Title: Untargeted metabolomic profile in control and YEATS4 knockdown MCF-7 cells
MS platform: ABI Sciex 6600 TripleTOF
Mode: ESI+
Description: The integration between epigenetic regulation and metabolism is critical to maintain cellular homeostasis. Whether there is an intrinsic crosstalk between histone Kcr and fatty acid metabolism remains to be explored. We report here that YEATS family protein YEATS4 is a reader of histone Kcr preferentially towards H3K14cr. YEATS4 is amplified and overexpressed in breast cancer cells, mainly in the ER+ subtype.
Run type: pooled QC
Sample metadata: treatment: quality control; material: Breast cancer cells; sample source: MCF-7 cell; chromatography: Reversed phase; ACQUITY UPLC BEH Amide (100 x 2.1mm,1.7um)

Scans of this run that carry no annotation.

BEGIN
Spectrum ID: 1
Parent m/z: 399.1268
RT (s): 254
{112.997, 11%}
{268.025, 11%}
{270.049, 11%}
{286.043, 100%}
{304.057, 11%}
{313.020, 11%}
{313.144, 37%}
{323.143, 11%}
{357.125, 11%}
{378.661, 11%}
END

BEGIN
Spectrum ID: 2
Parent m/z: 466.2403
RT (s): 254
{132.105, 2%}
{176.069, 5%}
{204.038, 35%}
{222.061, 5%}
{301.155, 7%}
{317.129, 5%}
{319.172, 5%}
{335.142, 100%}
{353.150, 5%}
{399.123, 7%}
END

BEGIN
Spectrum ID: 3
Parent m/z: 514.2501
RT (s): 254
{86.094, 4%}
{132.105, 4%}
{335.136, 21%}
{383.154, 80%}
{401.159, 8%}
{448.662, 13%}
{449.168, 8%}
{454.228, 100%}
{472.233, 13%}
{473.226, 8%}
END

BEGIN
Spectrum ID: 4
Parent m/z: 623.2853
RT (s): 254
{104.108, 5%}
{177.985, 2%}
{196.211, 2%}
{242.884, 2%}
{323.103, 2%}
{325.211, 2%}
{383.151, 7%}
{454.222, 9%}
{492.196, 5%}
{623.285, 100%}
END

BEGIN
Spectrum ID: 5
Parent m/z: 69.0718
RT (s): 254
{41.040, 100%}
{46.914, 86%}
{47.041, 86%}
{50.047, 86%}
{51.358, 86%}
{51.765, 86%}
{53.232, 86%}
{53.672, 86%}
{56.758, 86%}
{57.380, 86%}
END

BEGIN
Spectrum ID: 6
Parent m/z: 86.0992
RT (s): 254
{41.039, 43%}
{42.035, 44%}
{43.042, 3%}
{44.051, 100%}
{56.051, 86%}
{57.059, 69%}
{58.066, 2%}
{69.073, 2%}
{70.066, 28%}
{71.074, 3%}
END

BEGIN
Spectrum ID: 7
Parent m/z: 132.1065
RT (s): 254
{41.040, 53%}
{42.035, 2%}
{43.054, 4%}
{44.051, 100%}
{45.034, 4%}
{56.050, 8%}
{57.059, 17%}
{58.066, 5%}
{69.072, 78%}
{86.099, 79%}
END

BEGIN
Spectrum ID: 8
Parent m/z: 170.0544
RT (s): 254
{41.040, 4%}
{42.034, 2%}
{44.051, 15%}
{55.056, 2%}
{56.050, 17%}
{57.061, 12%}
{58.067, 4%}
{69.072, 87%}
{70.067, 3%}
{86.099, 100%}
END

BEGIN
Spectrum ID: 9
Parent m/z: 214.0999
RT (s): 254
{42.021, 6%}
{44.050, 13%}
{69.072, 52%}
{82.999, 100%}
{86.098, 60%}
{101.011, 32%}
{111.010, 43%}
{124.102, 13%}
{153.080, 13%}
{168.090, 37%}
END

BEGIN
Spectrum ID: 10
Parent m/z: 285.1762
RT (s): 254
{86.098, 100%}
{110.082, 23%}
{152.059, 35%}
{153.064, 47%}
{154.074, 75%}
{165.056, 23%}
{170.057, 47%}
{171.103, 23%}
{222.143, 23%}
{239.175, 35%}
END

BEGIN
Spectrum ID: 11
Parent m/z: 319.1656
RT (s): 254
{83.979, 40%}
{86.098, 80%}
{87.973, 40%}
{93.011, 40%}
{141.991, 40%}
{146.923, 40%}
{170.051, 100%}
{217.055, 60%}
{221.026, 80%}
{301.155, 60%}
END

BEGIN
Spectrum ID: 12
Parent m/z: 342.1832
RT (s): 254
{56.966, 4%}
{140.042, 5%}
{153.027, 16%}
{170.055, 100%}
{188.063, 9%}
{255.147, 3%}
{283.144, 4%}
{284.133, 5%}
{301.157, 44%}
{319.172, 4%}
END

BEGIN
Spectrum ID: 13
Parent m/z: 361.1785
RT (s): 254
{98.976, 44%}
{116.006, 11%}
{153.026, 18%}
{170.053, 100%}
{188.065, 13%}
{230.076, 50%}
{284.123, 17%}
{301.155, 100%}
{319.172, 10%}
{320.131, 17%}
END

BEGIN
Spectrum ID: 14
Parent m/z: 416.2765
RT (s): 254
{86.098, 4%}
{98.976, 5%}
{170.055, 10%}
{230.080, 5%}
{239.170, 4%}
{267.172, 6%}
{285.179, 100%}
{301.153, 9%}
{303.185, 8%}
{320.129, 8%}
END

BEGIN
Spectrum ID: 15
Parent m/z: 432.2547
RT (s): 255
{86.098, 3%}
{132.106, 7%}
{153.027, 3%}
{170.055, 11%}
{284.135, 3%}
{285.172, 8%}
{301.157, 100%}
{312.073, 3%}
{319.169, 10%}
{337.123, 3%}
END

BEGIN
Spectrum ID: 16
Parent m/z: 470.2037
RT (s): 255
{228.023, 1%}
{301.155, 6%}
{319.164, 1%}
{328.043, 1%}
{339.102, 1%}
{341.111, 1%}
{357.115, 4%}
{371.094, 1%}
{413.662, 1%}
{470.201, 100%}
END

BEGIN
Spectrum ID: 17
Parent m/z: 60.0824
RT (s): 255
{40.028, 3%}
{42.035, 7%}
{43.031, 3%}
{44.052, 100%}
{44.922, 3%}
{45.063, 3%}
{46.954, 3%}
{48.776, 3%}
{48.890, 3%}
{60.085, 7%}
END

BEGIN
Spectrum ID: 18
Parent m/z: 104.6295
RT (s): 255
{43.019, 3%}
{44.050, 43%}
{45.034, 50%}
{46.038, 40%}
{58.066, 56%}
{59.070, 100%}
{59.903, 2%}
{60.082, 74%}
{61.086, 92%}
{89.081, 3%}
END

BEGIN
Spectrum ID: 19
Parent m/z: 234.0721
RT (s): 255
{44.051, 40%}
{59.071, 40%}
{60.082, 60%}
{61.085, 40%}
{83.051, 60%}
{98.978, 40%}
{101.066, 40%}
{102.970, 100%}
{111.046, 60%}
{155.072, 100%}
END

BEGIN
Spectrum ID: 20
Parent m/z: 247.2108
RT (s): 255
{60.083, 3%}
{70.067, 1%}
{104.110, 100%}
{106.115, 1%}
{118.088, 2%}
END

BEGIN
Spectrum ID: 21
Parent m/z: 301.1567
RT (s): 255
{56.966, 16%}
{83.976, 4%}
{86.096, 14%}
{124.047, 10%}
{140.042, 11%}
{142.056, 4%}
{153.026, 20%}
{170.053, 100%}
{188.065, 7%}
{283.144, 5%}
END

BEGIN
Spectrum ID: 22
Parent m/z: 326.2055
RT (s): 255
{86.096, 32%}
{140.042, 15%}
{153.024, 15%}
{154.079, 24%}
{170.055, 100%}
{224.038, 24%}
{239.168, 24%}
{267.167, 40%}
{268.151, 19%}
{285.179, 71%}
END

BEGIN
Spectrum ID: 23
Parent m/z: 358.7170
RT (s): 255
{69.074, 18%}
{86.100, 56%}
{132.111, 24%}
{153.027, 30%}
{162.067, 18%}
{170.051, 100%}
{188.063, 24%}
{258.071, 42%}
{301.150, 91%}
{341.140, 18%}
END

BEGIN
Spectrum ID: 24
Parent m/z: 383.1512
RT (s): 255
{86.099, 76%}
{132.113, 15%}
{140.078, 15%}
{170.049, 76%}
{252.063, 46%}
{258.073, 46%}
{270.055, 61%}
{301.152, 91%}
{323.143, 100%}
{383.156, 61%}
END

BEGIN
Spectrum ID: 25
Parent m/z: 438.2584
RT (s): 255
{86.095, 13%}
{103.905, 13%}
{144.021, 13%}
{166.094, 13%}
{200.059, 13%}
{206.927, 13%}
{258.073, 100%}
{307.155, 77%}
{323.143, 26%}
{348.118, 26%}
END

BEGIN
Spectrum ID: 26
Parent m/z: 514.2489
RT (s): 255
{185.099, 10%}
{203.104, 10%}
{221.120, 10%}
{383.143, 86%}
{401.167, 14%}
{419.667, 14%}
{448.656, 100%}
{449.168, 19%}
{454.222, 70%}
{472.242, 14%}
END

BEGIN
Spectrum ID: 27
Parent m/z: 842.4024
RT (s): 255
{120.084, 24%}
{135.144, 12%}
{140.067, 12%}
{178.141, 12%}
{213.979, 12%}
{383.159, 24%}
{401.167, 24%}
{448.662, 47%}
{711.310, 100%}
{777.240, 24%}
END

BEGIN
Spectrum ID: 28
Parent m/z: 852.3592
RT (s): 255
{83.028, 18%}
{97.912, 18%}
{114.048, 18%}
{203.807, 18%}
{269.209, 18%}
{565.807, 35%}
{652.233, 35%}
{711.295, 35%}
{721.206, 35%}
{852.353, 100%}
END

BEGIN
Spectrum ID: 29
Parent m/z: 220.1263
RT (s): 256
{43.019, 29%}
{57.070, 20%}
{58.067, 16%}
{67.055, 17%}
{70.030, 27%}
{72.046, 58%}
{85.067, 27%}
{90.057, 100%}
{98.028, 52%}
{124.078, 50%}
END

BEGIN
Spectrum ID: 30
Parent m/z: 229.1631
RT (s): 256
{57.070, 9%}
{69.072, 13%}
{70.067, 100%}
{72.045, 49%}
{85.068, 22%}
{86.099, 13%}
{90.057, 39%}
{98.026, 31%}
{103.075, 13%}
{124.080, 31%}
END
